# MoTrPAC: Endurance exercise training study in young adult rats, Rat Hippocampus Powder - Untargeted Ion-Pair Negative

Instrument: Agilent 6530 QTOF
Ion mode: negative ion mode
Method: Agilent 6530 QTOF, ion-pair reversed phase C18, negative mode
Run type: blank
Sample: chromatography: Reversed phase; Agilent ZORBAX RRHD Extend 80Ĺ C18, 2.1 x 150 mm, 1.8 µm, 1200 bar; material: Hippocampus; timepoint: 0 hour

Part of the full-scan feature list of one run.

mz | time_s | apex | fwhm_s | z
718.050 | 816 | 1.8e3 | 13 | -
982.025 | 816 | 1.1e3 | 12 | -
904.044 | 816 | 8.7e2 | 8 | -
778.042 | 817 | 2.0e3 | 31 | -
730.039 | 817 | 1.8e3 | 26 | -
895.073 | 817 | 1.4e3 | 4 | -
539.012 | 817 | 1.3e3 | 15 | -
614.028 | 817 | 1.1e3 | 14 | -
328.198 | 817 | 8.4e2 | 13 | -
977.046 | 817 | 8.3e2 | 7 | -
922.065 | 817 | 7.4e2 | 7 | -
865.054 | 818 | 2.0e3 | 33 | -
670.046 | 818 | 1.4e3 | 9 | -
599.014 | 819 | 2.1e3 | 14 | -
874.061 | 819 | 1.4e3 | 10 | -
521.010 | 819 | 1.1e3 | 7 | -
634.031 | 820 | 2.1e3 | 10 | -
692.038 | 820 | 2.0e3 | 13 | -
732.046 | 820 | 1.8e3 | 10 | -
569.013 | 820 | 1.7e3 | 18 | -
752.046 | 820 | 1.7e3 | 30 | -
596.014 | 820 | 1.7e3 | 17 | -
814.057 | 820 | 1.7e3 | 23 | -
892.069 | 820 | 1.5e3 | 8 | -
571.012 | 820 | 1.5e3 | 17 | -
561.015 | 820 | 1.5e3 | 10 | -
622.028 | 820 | 1.2e3 | 8 | -
878.064 | 820 | 1.1e3 | 16 | -
620.019 | 820 | 1.1e3 | 10 | -
896.065 | 820 | 8.9e2 | 7 | -
430.292 | 821 | 2.1e3 | 10 | -
734.046 | 821 | 2.1e3 | 43 | -
859.062 | 821 | 2.0e3 | 4 | -
772.045 | 821 | 2.0e3 | 15 | -
758.037 | 821 | 1.9e3 | 9 | -
786.060 | 821 | 1.9e3 | 5 | -
714.030 | 821 | 1.8e3 | 11 | -
844.061 | 821 | 1.7e3 | 25 | -
838.054 | 821 | 1.6e3 | 14 | -
861.048 | 821 | 1.6e3 | 10 | -
